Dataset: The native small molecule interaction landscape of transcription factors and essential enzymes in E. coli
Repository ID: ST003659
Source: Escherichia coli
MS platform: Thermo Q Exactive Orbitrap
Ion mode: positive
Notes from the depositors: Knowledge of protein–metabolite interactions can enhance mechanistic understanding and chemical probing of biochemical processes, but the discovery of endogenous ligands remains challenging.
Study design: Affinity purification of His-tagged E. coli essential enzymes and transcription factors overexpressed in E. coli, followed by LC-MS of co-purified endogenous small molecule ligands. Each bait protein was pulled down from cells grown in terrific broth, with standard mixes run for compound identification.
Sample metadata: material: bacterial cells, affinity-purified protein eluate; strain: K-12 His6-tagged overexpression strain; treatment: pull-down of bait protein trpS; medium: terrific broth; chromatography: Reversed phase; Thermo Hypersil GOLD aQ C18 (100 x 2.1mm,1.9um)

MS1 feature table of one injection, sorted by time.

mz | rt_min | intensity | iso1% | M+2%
312.834 | 0.11 | 4.9e4 | - | -
287.852 | 0.13 | 3.5e4 | - | -
243.032 | 0.16 | 3.6e4 | - | -
196.070 | 0.18 | 2.6e4 | - | -
504.080 | 0.20 | 2.8e4 | - | -
293.243 | 0.22 | 3.9e4 | - | -
105.131 | 0.22 | 3.5e4 | - | -
248.128 | 0.22 | 2.9e4 | - | -
128.143 | 0.24 | 2.8e4 | - | -
129.957 | 0.26 | 3.8e4 | - | -
443.973 | 0.26 | 3.2e4 | - | -
162.906 | 0.28 | 3.7e4 | - | -
238.244 | 0.28 | 2.6e4 | - | -
354.822 | 0.31 | 5.4e4 | - | -
165.131 | 0.31 | 2.4e4 | - | -
332.146 | 0.33 | 4.6e4 | - | -
290.882 | 0.33 | 3.7e4 | - | -
430.947 | 0.33 | 3.1e4 | - | -
380.873 | 0.35 | 2.9e4 | - | -
139.987 | 0.39 | 2.3e4 | - | -
214.034 | 0.39 | 1.9e4 | - | -
208.938 | 0.43 | 2.6e4 | - | -
241.231 | 0.48 | 3.8e4 | - | -
203.241 | 0.48 | 3.2e4 | - | -
284.017 | 0.50 | 4.9e4 | - | -
280.087 | 0.50 | 3.3e4 | - | -
306.170 | 0.52 | 4.2e4 | - | -
201.232 | 0.54 | 2.3e4 | - | -
240.221 | 0.58 | 4.7e4 | - | -
392.829 | 0.63 | 3.3e4 | - | -
244.044 | 0.65 | 5.1e4 | - | -
273.035 | 0.67 | 6.3e4 | - | -
319.258 | 0.67 | 3.8e4 | - | -
250.890 | 0.69 | 3.0e4 | - | -
105.131 | 0.69 | 2.4e4 | - | -
359.144 | 0.71 | 6.8e4 | - | -
238.244 | 0.71 | 3.6e4 | - | -
203.243 | 0.73 | 6.2e4 | - | -
202.068 | 0.73 | 2.8e4 | - | -
159.149 | 0.76 | 3.3e4 | - | -
877.815 | 0.78 | 3.3e4 | - | -
164.929 | 0.80 | 3.4e4 | - | -
204.246 | 0.82 | 4.1e4 | - | -
183.042 | 0.82 | 2.5e4 | - | -
273.035 | 0.84 | 5.6e4 | - | -
660.779 | 1.18 | 7.2e4 | - | -
1391.372 | 1.24 | 6.8e4 | - | -
328.852 | 1.26 | 7.4e4 | - | -
458.999 | 1.26 | 6.1e4 | - | -
111.065 | 1.30 | 5.1e4 | - | -
146.153 | 1.32 | 7.1e4 | - | -
284.887 | 1.40 | 6.3e4 | - | -
118.259 | 1.40 | 5.7e4 | - | -
128.915 | 1.42 | 7.1e4 | - | -
877.816 | 1.42 | 6.2e4 | - | -
108.081 | 1.46 | 7.0e4 | - | -
553.129 | 1.46 | 5.3e4 | - | -
531.148 | 1.50 | 6.9e4 | - | -
134.117 | 1.50 | 6.1e4 | - | -
111.065 | 1.50 | 4.2e4 | - | -
258.216 | 1.54 | 6.0e4 | - | -
202.216 | 1.54 | 5.1e4 | - | -
317.219 | 1.58 | 6.6e4 | - | -
493.972 | 1.58 | 4.7e4 | - | -
560.015 | 1.61 | 5.0e4 | - | -
112.073 | 1.65 | 7.1e4 | - | -
398.839 | 1.67 | 7.3e4 | - | -
270.893 | 1.67 | 5.6e4 | - | -
353.206 | 1.67 | 4.0e4 | - | -
224.086 | 1.69 | 7.7e4 | - | -
302.004 | 1.69 | 6.0e4 | - | -
118.094 | 1.69 | 4.8e4 | - | -
159.149 | 1.71 | 6.4e4 | - | -
162.148 | 1.71 | 5.4e4 | - | -
164.920 | 1.71 | 4.2e4 | - | -
146.153 | 1.73 | 4.2e4 | - | -
1052.754 | 1.75 | 5.4e4 | - | -
235.331 | 1.80 | 6.6e4 | - | -
588.785 | 1.84 | 3.0e4 | - | -
392.829 | 1.86 | 4.2e4 | - | -
782.773 | 1.92 | 4.6e4 | - | -
180.901 | 1.92 | 4.0e4 | - | -
220.246 | 1.95 | 4.1e4 | - | -
154.922 | 1.97 | 7.6e4 | - | -
326.858 | 2.01 | 6.5e4 | - | -
222.889 | 2.01 | 4.1e4 | - | -
111.092 | 2.01 | 3.5e4 | - | -
260.885 | 2.05 | 6.5e4 | - | -
146.925 | 2.05 | 5.1e4 | - | -
156.918 | 2.05 | 3.3e4 | - | -
220.894 | 2.07 | 7.3e4 | - | -
396.847 | 2.07 | 7.2e4 | - | -
364.189 | 2.07 | 5.5e4 | - | -
261.883 | 2.07 | 5.0e4 | - | -
493.407 | 2.09 | 6.8e4 | - | -
279.084 | 2.12 | 4.5e4 | - | -
356.855 | 2.14 | 5.3e4 | - | -
240.221 | 2.16 | 5.1e4 | - | -
134.117 | 2.16 | 3.8e4 | - | -
180.901 | 2.16 | 3.7e4 | - | -
353.207 | 2.18 | 5.7e4 | - | -
152.070 | 2.20 | 4.0e4 | - | -
344.019 | 2.24 | 4.6e4 | - | -
303.103 | 2.27 | 5.1e4 | - | -
242.028 | 2.31 | 7.4e4 | - | -
218.045 | 2.33 | 4.3e4 | - | -
443.973 | 2.35 | 3.2e4 | - | -
222.962 | 2.37 | 4.1e4 | - | -
327.855 | 2.37 | 3.7e4 | - | -
159.149 | 2.39 | 3.2e4 | - | -
221.891 | 2.42 | 6.2e4 | - | -
287.065 | 2.42 | 3.8e4 | - | -
170.177 | 2.42 | 3.7e4 | - | -
636.790 | 2.42 | 2.7e4 | - | -
235.331 | 2.44 | 7.1e4 | - | -
709.185 | 2.44 | 5.9e4 | - | -
139.987 | 2.44 | 4.4e4 | - | -
295.168 | 2.44 | 4.0e4 | - | -
368.006 | 2.44 | 3.0e4 | - | -
118.020 | 2.44 | 2.5e4 | - | -
200.980 | 2.46 | 6.7e4 | - | -
202.083 | 2.46 | 5.6e4 | - | -
302.034 | 2.48 | 6.1e4 | - | -
117.959 | 2.52 | 4.9e4 | - | -
152.070 | 2.52 | 4.0e4 | - | -
224.257 | 2.52 | 3.7e4 | - | -
117.986 | 2.52 | 3.5e4 | - | -
329.246 | 2.56 | 4.1e4 | - | -
238.080 | 2.56 | 3.0e4 | - | -
241.230 | 2.59 | 4.3e4 | - | -
615.909 | 2.59 | 3.4e4 | - | -
279.084 | 2.61 | 7.7e4 | - | -
176.057 | 2.63 | 5.9e4 | - | -
293.243 | 2.63 | 5.1e4 | - | -
195.066 | 2.63 | 4.6e4 | - | -
137.115 | 2.65 | 4.6e4 | - | -
263.069 | 2.67 | 3.9e4 | - | -
219.085 | 2.69 | 3.7e4 | - | -
298.017 | 2.71 | 7.7e4 | - | -
202.975 | 2.71 | 3.9e4 | - | -
196.070 | 2.74 | 6.3e4 | - | -
105.131 | 2.74 | 3.7e4 | - | -
220.246 | 2.76 | 5.8e4 | - | -
424.863 | 2.76 | 4.5e4 | - | -
294.170 | 2.76 | 3.8e4 | - | -
273.035 | 2.76 | 2.6e4 | - | -
201.069 | 2.80 | 4.7e4 | - | -
322.171 | 2.82 | 5.9e4 | - | -
877.816 | 2.82 | 4.2e4 | - | -
232.044 | 2.82 | 3.7e4 | - | -
146.153 | 2.86 | 3.8e4 | - | -
117.986 | 2.89 | 4.4e4 | - | -
217.084 | 2.93 | 4.4e4 | - | -
134.117 | 2.93 | 3.7e4 | - | -
194.048 | 2.93 | 3.6e4 | - | -
238.080 | 2.95 | 3.9e4 | - | -
121.130 | 2.97 | 3.2e4 | - | -
364.189 | 3.01 | 7.0e4 | - | -
531.148 | 3.01 | 4.4e4 | - | -
238.245 | 3.04 | 6.2e4 | - | -
456.122 | 3.04 | 3.4e4 | - | -
146.925 | 3.04 | 2.9e4 | - | -
158.986 | 3.06 | 6.7e4 | - | -
338.009 | 3.06 | 5.3e4 | - | -
344.019 | 3.06 | 5.3e4 | - | -
309.168 | 3.06 | 4.8e4 | - | -
180.101 | 3.06 | 4.4e4 | - | -
234.076 | 3.06 | 3.5e4 | - | -
233.043 | 3.08 | 5.5e4 | - | -
176.057 | 3.08 | 4.4e4 | - | -
240.221 | 3.08 | 4.3e4 | - | -
159.149 | 3.08 | 3.7e4 | - | -
541.978 | 3.08 | 2.8e4 | - | -
195.066 | 3.08 | 2.7e4 | - | -
603.952 | 3.10 | 4.9e4 | - | -
1391.371 | 3.10 | 4.7e4 | - | -
399.160 | 3.12 | 4.8e4 | - | -
381.190 | 3.14 | 4.0e4 | - | -
575.111 | 3.16 | 6.1e4 | - | -
121.130 | 3.25 | 4.1e4 | - | -
118.259 | 3.25 | 4.0e4 | - | -
224.257 | 3.27 | 4.4e4 | - | -
202.216 | 3.29 | 4.8e4 | - | -
367.148 | 3.29 | 4.1e4 | - | -
309.168 | 3.31 | 4.4e4 | - | -
521.095 | 3.31 | 3.8e4 | - | -
146.153 | 3.31 | 3.0e4 | - | -
192.052 | 3.33 | 6.4e4 | - | -
317.210 | 3.44 | 3.8e4 | - | -
377.178 | 3.46 | 4.9e4 | - | -
118.225 | 3.46 | 3.0e4 | - | -
180.101 | 3.48 | 4.8e4 | - | -
152.070 | 3.50 | 4.5e4 | - | -
282.044 | 3.50 | 4.4e4 | - | -
341.995 | 3.55 | 4.5e4 | - | -
139.987 | 3.57 | 4.2e4 | - | -
319.167 | 3.59 | 4.7e4 | - | -
877.818 | 3.59 | 4.7e4 | - | -
137.115 | 3.61 | 6.8e4 | - | -
279.263 | 3.63 | 4.7e4 | - | -
155.117 | 3.63 | 4.4e4 | - | -
224.257 | 3.63 | 3.2e4 | - | -
252.119 | 3.70 | 6.5e4 | - | -
329.244 | 3.72 | 6.7e4 | - | -
399.160 | 3.74 | 7.2e4 | - | -
202.216 | 3.74 | 3.8e4 | - | -
143.154 | 3.74 | 3.5e4 | - | -
118.020 | 3.74 | 3.3e4 | - | -
367.148 | 3.76 | 5.5e4 | - | -
415.132 | 3.78 | 5.4e4 | - | -
220.246 | 3.80 | 7.1e4 | - | -
200.219 | 3.80 | 6.9e4 | - | -
158.985 | 3.80 | 5.6e4 | - | -
531.148 | 3.82 | 5.5e4 | - | -
226.903 | 3.82 | 5.4e4 | - | -
404.179 | 3.82 | 4.6e4 | - | -
260.063 | 3.85 | 5.5e4 | - | -
575.111 | 3.85 | 4.4e4 | - | -
184.888 | 3.85 | 4.2e4 | - | -
375.267 | 3.85 | 4.0e4 | - | -
121.130 | 3.87 | 4.0e4 | - | -
563.960 | 3.93 | 4.8e4 | - | -
226.904 | 4.00 | 5.6e4 | - | -
341.996 | 4.00 | 5.4e4 | - | -
293.172 | 4.00 | 5.2e4 | - | -
282.044 | 4.02 | 5.1e4 | - | -
192.052 | 4.04 | 5.2e4 | - | -
204.251 | 4.06 | 6.8e4 | - | -
381.190 | 4.06 | 5.5e4 | - | -
497.989 | 4.08 | 6.4e4 | - | -
139.987 | 4.08 | 4.7e4 | - | -
117.959 | 4.08 | 3.5e4 | - | -
292.180 | 4.10 | 7.4e4 | - | -
536.234 | 4.10 | 3.2e4 | - | -
279.263 | 4.14 | 4.5e4 | - | -
132.138 | 4.17 | 7.4e4 | - | -
181.130 | 4.19 | 4.2e4 | - | -
877.817 | 4.25 | 5.0e4 | - | -
202.216 | 4.29 | 5.3e4 | - | -
152.070 | 4.29 | 3.2e4 | - | -
329.246 | 4.34 | 5.6e4 | - | -
436.014 | 4.34 | 4.1e4 | - | -
295.237 | 4.36 | 5.8e4 | - | -
139.988 | 4.36 | 4.9e4 | - | -
493.407 | 4.36 | 4.8e4 | - | -
180.101 | 4.36 | 4.6e4 | - | -
319.167 | 4.38 | 3.9e4 | - | -
224.257 | 4.38 | 3.3e4 | - | -
235.144 | 4.40 | 7.2e4 | - | -
226.904 | 4.40 | 4.6e4 | - | -
324.169 | 4.40 | 4.6e4 | - | -
302.228 | 4.40 | 3.7e4 | - | -
509.140 | 4.42 | 6.3e4 | - | -
292.180 | 4.46 | 5.1e4 | - | -
118.259 | 4.46 | 5.0e4 | - | -
115.964 | 4.49 | 5.0e4 | - | -
431.170 | 4.49 | 3.7e4 | - | -
181.131 | 4.51 | 5.7e4 | - | -
520.291 | 4.55 | 3.6e4 | - | -
202.216 | 4.59 | 4.8e4 | - | -
126.127 | 4.61 | 7.0e4 | - | -
180.101 | 4.61 | 4.5e4 | - | -
709.185 | 4.70 | 5.8e4 | - | -
459.111 | 4.72 | 4.8e4 | - | -
361.149 | 4.72 | 4.2e4 | - | -
183.185 | 4.72 | 4.2e4 | - | -
404.179 | 4.74 | 4.9e4 | - | -
342.197 | 4.76 | 6.1e4 | - | -
132.138 | 4.76 | 6.0e4 | - | -
399.160 | 4.76 | 6.0e4 | - | -
381.190 | 4.76 | 5.4e4 | - | -
309.168 | 4.76 | 5.4e4 | - | -
324.169 | 4.76 | 4.7e4 | - | -
525.084 | 4.78 | 4.4e4 | - | -
364.187 | 4.81 | 5.8e4 | - | -
255.219 | 4.81 | 4.4e4 | - | -
341.995 | 4.81 | 3.6e4 | - | -
329.246 | 4.83 | 4.6e4 | - | -
292.180 | 4.85 | 5.6e4 | - | -
144.138 | 4.85 | 4.0e4 | - | -
531.147 | 4.91 | 5.2e4 | - | -
202.216 | 4.95 | 4.8e4 | - | -
137.115 | 4.98 | 5.7e4 | - | -
181.100 | 4.98 | 3.4e4 | - | -
152.070 | 5.00 | 5.1e4 | - | -
642.197 | 5.04 | 4.2e4 | - | -
105.131 | 5.06 | 3.9e4 | - | -
152.070 | 5.23 | 7.3e4 | - | -
118.020 | 5.25 | 4.6e4 | - | -
493.407 | 5.25 | 3.8e4 | - | -
324.169 | 5.27 | 6.2e4 | - | -
242.284 | 5.32 | 4.3e4 | - | -
204.251 | 5.36 | 7.7e4 | - | -
355.196 | 5.38 | 6.8e4 | - | -
118.093 | 5.51 | 4.7e4 | - | -
121.130 | 5.51 | 4.2e4 | - | -
419.118 | 5.53 | 5.7e4 | - | -
159.149 | 5.53 | 5.0e4 | - | -
202.216 | 5.55 | 6.1e4 | - | -
224.257 | 5.55 | 4.6e4 | - | -
292.180 | 5.61 | 7.1e4 | - | -
204.251 | 5.63 | 5.0e4 | - | -
168.945 | 5.65 | 7.0e4 | - | -
132.138 | 5.65 | 5.7e4 | - | -
164.143 | 5.70 | 5.4e4 | - | -
118.020 | 5.72 | 5.4e4 | - | -
240.221 | 5.74 | 5.6e4 | - | -
218.189 | 5.80 | 6.7e4 | - | -
525.083 | 5.80 | 5.5e4 | - | -
181.130 | 5.80 | 5.0e4 | - | -
392.024 | 5.82 | 5.4e4 | - | -
326.053 | 5.85 | 5.0e4 | - | -
329.246 | 5.87 | 6.3e4 | - | -
143.154 | 5.87 | 4.8e4 | - | -
160.133 | 5.89 | 7.2e4 | - | -
156.990 | 5.89 | 6.7e4 | - | -
314.279 | 5.91 | 5.9e4 | - | -
157.988 | 5.91 | 5.5e4 | - | -
274.909 | 5.91 | 5.2e4 | - | -
341.996 | 5.95 | 5.8e4 | - | -
525.082 | 5.97 | 7.0e4 | - | -
342.196 | 6.02 | 7.1e4 | - | -
156.078 | 6.04 | 5.6e4 | - | -
514.251 | 6.10 | 5.2e4 | - | -
232.087 | 6.14 | 5.0e4 | - | -
192.174 | 6.16 | 6.8e4 | - | -
355.196 | 6.16 | 6.1e4 | - | -
152.070 | 6.23 | 7.6e4 | - | -
118.225 | 6.23 | 6.0e4 | - | -
357.144 | 6.27 | 6.2e4 | - | -
877.817 | 6.31 | 5.6e4 | - | -
146.154 | 6.37 | 4.5e4 | - | -
118.020 | 6.40 | 6.0e4 | - | -
329.246 | 6.42 | 5.7e4 | - | -
180.101 | 6.44 | 7.6e4 | - | -
317.218 | 6.44 | 7.2e4 | - | -
128.953 | 6.48 | 6.2e4 | - | -
492.403 | 6.50 | 7.8e4 | - | -
204.251 | 6.52 | 6.9e4 | - | -
241.230 | 6.52 | 6.1e4 | - | -
186.221 | 6.54 | 6.2e4 | - | -
324.169 | 6.58 | 5.7e4 | - | -
359.134 | 6.81 | 7.5e4 | - | -
486.401 | 6.81 | 6.9e4 | - | -
181.131 | 7.00 | 5.8e4 | - | -
241.230 | 7.02 | 7.4e4 | - | -
362.133 | 7.06 | 7.4e4 | - | -
450.319 | 8.14 | 7.5e4 | - | -
